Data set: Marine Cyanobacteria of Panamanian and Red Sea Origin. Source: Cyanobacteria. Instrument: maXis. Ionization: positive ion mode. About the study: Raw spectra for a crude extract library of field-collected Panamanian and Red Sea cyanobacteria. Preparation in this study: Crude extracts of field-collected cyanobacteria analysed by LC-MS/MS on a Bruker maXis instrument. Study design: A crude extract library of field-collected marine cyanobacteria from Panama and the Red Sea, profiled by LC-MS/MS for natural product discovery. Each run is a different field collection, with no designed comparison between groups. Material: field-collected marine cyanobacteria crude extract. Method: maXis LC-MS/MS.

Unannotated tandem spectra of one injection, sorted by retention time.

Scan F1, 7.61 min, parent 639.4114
mz                RelativeIntensity
155.070           0.04
160.085           0.03
295.147           0.03
303.192           0.03
315.196           0.04
341.206           0.07
481.360           0.03
490.779           0.03
613.724           0.04
639.408           1.00

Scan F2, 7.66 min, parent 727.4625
mz                RelativeIntensity
194.052           0.03
215.086           0.03
386.237           0.03
407.210           0.04
411.256           0.03
413.266           0.04
643.288           0.03
723.505           0.04
724.519           0.03
727.458           1.00

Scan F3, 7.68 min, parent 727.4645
mz                RelativeIntensity
326.181           0.03
375.257           0.04
413.270           0.03
437.683           0.03
466.235           0.03
535.716           0.03
706.474           0.03
723.511           0.03
725.608           0.02
727.457           1.00

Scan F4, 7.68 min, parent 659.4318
mz                RelativeIntensity
196.086           0.04
235.088           0.06
247.203           0.08
273.110           0.04
341.207           1.00
342.214           0.11
343.219           0.05
344.230           0.04
617.449           0.04
657.354           0.04

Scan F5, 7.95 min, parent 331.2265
mz                RelativeIntensity
133.071           0.06
138.059           0.05
143.088           0.09
187.113           0.05
229.083           0.06
229.155           0.05
240.266           0.07
284.211           0.06
321.168           0.05
331.224           1.00

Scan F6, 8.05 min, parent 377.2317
mz                RelativeIntensity
98.983            0.04
137.095           0.05
368.738           0.05
374.227           0.04
375.249           0.66
377.229           1.00

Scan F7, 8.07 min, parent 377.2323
mz                RelativeIntensity
138.857           0.04
278.142           0.05
287.075           0.05
317.093           0.05
340.220           0.04
355.159           0.04
375.251           0.65
377.230           1.00

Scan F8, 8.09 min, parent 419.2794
mz                RelativeIntensity
130.092           0.06
137.070           0.12
149.120           0.06
171.059           0.05
235.127           0.06
315.142           0.06
320.082           0.06
323.207           0.06
417.294           0.05
419.276           1.00

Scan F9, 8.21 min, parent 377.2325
mz                RelativeIntensity
169.057           0.03
277.101           0.04
285.215           0.03
343.204           0.04
363.307           0.08
363.339           0.04
375.248           0.17
377.230           1.00

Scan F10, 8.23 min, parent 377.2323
mz                RelativeIntensity
173.131           0.04
191.163           0.03
195.127           0.03
220.071           0.03
304.320           0.03
314.201           0.02
359.196           0.04
363.313           0.04
375.247           0.12
377.231           1.00

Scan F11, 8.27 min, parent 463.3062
mz                RelativeIntensity
207.894           0.07
294.316           1.00
295.321           0.11
312.325           0.43
313.322           0.18
392.296           0.08
448.317           0.38
449.317           0.14
460.763           0.07
463.303           0.14

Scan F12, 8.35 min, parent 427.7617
mz                RelativeIntensity
100.111           0.40
121.065           0.24
130.087           0.21
182.064           0.39
257.186           0.16
284.222           0.10
331.146           0.27
385.232           0.11
411.322           0.16
427.758           1.00

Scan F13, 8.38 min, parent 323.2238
mz                RelativeIntensity
125.063           0.09
137.059           0.47
145.103           0.14
231.172           0.11
249.185           0.18
277.180           1.00
278.183           0.21
279.184           0.10
305.688           0.08
321.238           0.12

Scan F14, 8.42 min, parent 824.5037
mz                RelativeIntensity
130.085           0.18
156.098           0.19
182.061           0.20
257.187           0.25
284.222           0.15
329.136           0.30
411.323           0.27
414.183           0.35
541.284           0.17
824.499           1.00

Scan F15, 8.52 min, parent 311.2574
mz                RelativeIntensity
123.042           0.07
176.158           0.07
258.113           0.08
293.220           0.05
308.755           0.05
309.208           0.09
309.250           0.13
311.254           1.00

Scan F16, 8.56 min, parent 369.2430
mz                RelativeIntensity
121.062           0.09
136.111           0.08
165.047           0.07
175.096           0.07
182.118           0.10
311.242           0.09
353.317           0.07
354.190           0.10
367.278           0.14
369.240           1.00

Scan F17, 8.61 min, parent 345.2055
mz                RelativeIntensity
62.956            0.08
93.072            0.08
128.061           0.08
143.089           0.08
235.115           0.07
294.103           0.08
325.209           0.06
343.165           0.06
343.228           0.07
345.202           1.00

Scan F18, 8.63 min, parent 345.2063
mz                RelativeIntensity
141.065           0.05
143.085           0.07
271.195           0.08
299.194           0.07
302.211           0.12
332.334           0.09
343.224           0.06
345.204           1.00

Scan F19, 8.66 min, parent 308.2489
mz                RelativeIntensity
130.999           0.24
164.119           0.20
173.122           0.13
182.123           0.31
253.180           0.14
271.193           0.52
308.245           1.00

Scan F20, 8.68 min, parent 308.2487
mz                RelativeIntensity
131.009           0.19
191.131           0.19
210.138           0.16
226.280           0.26
271.196           0.44
289.270           0.30
308.248           1.00

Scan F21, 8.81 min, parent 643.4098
mz                RelativeIntensity
341.179           1.00
342.182           0.23
343.180           0.12
343.219           0.08
359.188           0.09
596.335           0.08
640.291           0.08
640.325           0.13
640.394           0.11
643.408           0.08

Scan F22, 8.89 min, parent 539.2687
mz                RelativeIntensity
70.903            0.06
342.176           0.05
369.334           0.06
451.237           0.09
452.236           0.05
494.271           0.06
495.277           0.10
512.238           0.05
537.248           0.16
539.266           1.00

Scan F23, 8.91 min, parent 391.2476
mz                RelativeIntensity
105.071           0.03
131.085           0.05
145.103           0.06
188.051           0.12
303.180           0.04
388.240           0.07
388.349           0.05
389.243           0.05
389.355           0.04
391.244           1.00

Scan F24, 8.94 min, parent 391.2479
mz                RelativeIntensity
105.069           0.17
106.072           0.10
150.022           0.07
188.047           0.12
197.134           0.10
215.174           0.09
251.178           0.07
303.184           0.07
388.359           0.15
391.244           1.00

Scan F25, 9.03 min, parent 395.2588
mz                RelativeIntensity
129.071           0.04
144.084           0.04
243.225           0.04
267.158           0.04
285.173           0.08
303.182           0.10
304.179           0.05
368.325           0.04
393.288           0.04
395.256           1.00

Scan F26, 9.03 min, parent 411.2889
mz                RelativeIntensity
147.082           0.08
221.107           0.08
233.100           0.07
251.118           0.08
264.130           0.07
303.184           0.07
313.176           0.07
325.178           0.07
365.210           0.09
411.286           1.00

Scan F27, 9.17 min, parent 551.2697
mz                RelativeIntensity
421.222           0.07
460.230           0.08
461.227           0.10
463.215           0.10
523.271           0.11
533.254           0.30
534.258           0.12
548.235           0.08
549.347           0.07
551.265           1.00

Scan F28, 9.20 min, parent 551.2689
mz                RelativeIntensity
460.227           0.07
461.228           0.11
463.212           0.12
477.267           0.08
478.235           0.07
523.272           0.07
533.253           0.19
534.258           0.07
549.247           0.10
551.264           1.00

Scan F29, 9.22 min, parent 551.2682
mz                RelativeIntensity
450.235           0.11
460.227           0.11
461.233           0.13
494.272           0.15
521.251           0.22
522.264           0.21
533.251           0.21
549.249           0.78
549.301           0.12
551.263           1.00

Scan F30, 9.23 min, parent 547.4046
mz                RelativeIntensity
311.189           0.40
420.230           0.20
448.229           0.16
449.228           0.17
475.235           0.16
477.263           0.16
493.259           0.15
521.252           1.00
522.250           0.25
529.225           0.24
